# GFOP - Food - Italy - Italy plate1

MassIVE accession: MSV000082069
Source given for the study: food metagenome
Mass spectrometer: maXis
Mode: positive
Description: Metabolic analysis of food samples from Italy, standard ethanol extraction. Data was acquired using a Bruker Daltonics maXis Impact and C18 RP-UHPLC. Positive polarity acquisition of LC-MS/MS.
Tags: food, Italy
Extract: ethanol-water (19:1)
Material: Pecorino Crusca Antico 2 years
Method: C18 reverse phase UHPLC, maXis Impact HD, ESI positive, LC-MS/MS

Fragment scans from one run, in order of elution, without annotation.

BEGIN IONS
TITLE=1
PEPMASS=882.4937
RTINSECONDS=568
305.978 100
882.495 45
306.982 15
303.985 6
104.107 4
307.980 4
880.503 4
END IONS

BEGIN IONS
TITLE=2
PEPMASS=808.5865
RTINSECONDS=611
184.072 100
808.588 29
146.980 22
749.508 18
625.516 15
603.526 10
750.511 9
626.524 9
185.077 5
164.993 5
604.543 4
207.994 4
END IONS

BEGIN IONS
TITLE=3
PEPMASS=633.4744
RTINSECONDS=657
633.470 100
585.539 13
631.494 12
279.193 10
545.418 9
132.099 6
406.264 6
339.284 5
573.411 5
END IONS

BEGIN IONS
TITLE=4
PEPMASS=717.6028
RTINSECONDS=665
717.602 100
433.328 17
411.347 12
715.517 10
659.519 5
607.572 5
337.231 4
349.277 4
629.537 4
547.395 4
608.568 4
END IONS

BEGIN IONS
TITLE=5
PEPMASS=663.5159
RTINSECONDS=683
661.503 100
663.518 41
279.194 10
293.205 8
307.224 6
311.296 6
573.448 5
660.526 5
END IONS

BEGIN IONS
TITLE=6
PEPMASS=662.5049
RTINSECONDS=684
662.505 100
279.192 42
573.446 22
405.262 21
659.526 16
660.531 13
293.207 13
601.437 10
307.223 9
574.462 7
659.480 7
369.294 7
383.320 7
535.437 7
575.462 6
END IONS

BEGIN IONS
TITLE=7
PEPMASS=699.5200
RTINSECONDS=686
699.519 100
317.211 10
563.429 6
564.435 6
211.205 5
585.441 5
383.315 4
319.218 4
471.309 4
291.195 4
417.274 4
443.275 3
549.418 3
583.439 3
535.442 3
318.212 3
697.505 3
419.275 3
561.446 3
END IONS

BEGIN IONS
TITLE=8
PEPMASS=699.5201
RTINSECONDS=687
699.518 100
317.208 15
611.469 12
563.428 10
443.274 8
561.450 5
383.313 5
318.211 4
291.189 4
564.429 4
444.279 3
405.295 3
628.466 3
END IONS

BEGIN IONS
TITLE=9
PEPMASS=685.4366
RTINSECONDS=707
685.437 100
132.100 1
END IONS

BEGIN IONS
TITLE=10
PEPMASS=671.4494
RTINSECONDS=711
603.461 100
604.464 47
493.428 9
321.201 8
299.222 8
409.340 8
383.313 7
605.461 7
515.410 6
293.211 5
END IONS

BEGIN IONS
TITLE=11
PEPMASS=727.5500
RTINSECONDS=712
727.550 100
685.437 95
686.439 37
577.442 13
319.223 13
687.443 10
445.293 7
409.332 6
639.500 5
725.534 5
656.496 5
589.488 4
END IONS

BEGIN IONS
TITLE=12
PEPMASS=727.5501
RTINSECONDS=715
727.548 100
685.437 58
686.440 24
319.222 14
317.206 14
577.441 10
591.465 8
687.445 8
578.448 7
639.491 5
411.347 5
471.305 5
725.545 5
445.289 5
656.497 5
590.493 3
END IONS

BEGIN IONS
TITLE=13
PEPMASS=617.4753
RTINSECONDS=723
615.579 100
617.475 94
540.006 15
615.500 15
558.008 12
END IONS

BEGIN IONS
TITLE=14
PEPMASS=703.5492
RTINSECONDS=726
703.549 100
293.208 10
701.534 7
321.236 6
447.307 5
531.399 4
411.342 3
559.429 3
383.316 3
475.334 3
587.465 3
532.401 3
503.377 2
322.239 2
294.209 2
505.380 1
533.407 1
412.353 1
155.142 1
425.325 1
589.471 1
448.308 1
384.317 1
433.326 1
588.469 1
109.100 1
537.472 1
323.257 1
END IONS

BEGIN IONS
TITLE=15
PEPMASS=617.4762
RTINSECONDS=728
617.474 100
615.580 58
615.495 17
540.008 16
395.311 11
393.972 10
477.987 10
507.438 8
529.414 8
END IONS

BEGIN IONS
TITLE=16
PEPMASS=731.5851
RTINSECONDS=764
731.584 100
729.567 16
321.241 9
184.073 6
559.431 5
293.183 5
END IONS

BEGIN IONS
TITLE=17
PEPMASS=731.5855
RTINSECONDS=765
731.579 100
729.563 15
321.240 12
411.344 10
475.341 7
293.206 6
587.467 6
503.367 4
END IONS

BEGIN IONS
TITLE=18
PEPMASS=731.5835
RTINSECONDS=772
731.580 100
321.240 9
729.567 8
293.211 5
439.381 5
559.438 4
295.221 4
476.340 4
475.338 4
411.344 3
END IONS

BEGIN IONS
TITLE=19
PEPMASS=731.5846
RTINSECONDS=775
731.581 100
729.565 7
475.335 6
321.242 5
411.341 5
184.072 5
293.206 4
503.368 4
END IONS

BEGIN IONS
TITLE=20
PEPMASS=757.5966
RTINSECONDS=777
757.597 100
184.070 17
319.227 8
475.338 6
439.373 4
613.484 4
619.501 4
321.240 4
691.541 3
END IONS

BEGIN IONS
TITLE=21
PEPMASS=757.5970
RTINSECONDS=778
757.599 100
184.072 23
319.224 13
321.236 8
755.585 6
265.177 4
619.490 4
475.343 4
529.389 4
439.376 4
END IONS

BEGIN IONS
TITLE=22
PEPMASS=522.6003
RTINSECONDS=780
522.598 100
283.263 5
END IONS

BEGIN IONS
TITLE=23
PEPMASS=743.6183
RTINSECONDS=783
743.618 100
605.550 9
461.361 8
440.383 8
439.372 7
437.362 7
459.348 4
627.529 4
184.071 4
END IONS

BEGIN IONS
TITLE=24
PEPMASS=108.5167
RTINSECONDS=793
57.936 100
97.009 54
101.948 35
99.947 35
106.014 30
90.949 20
88.002 18
87.003 14
END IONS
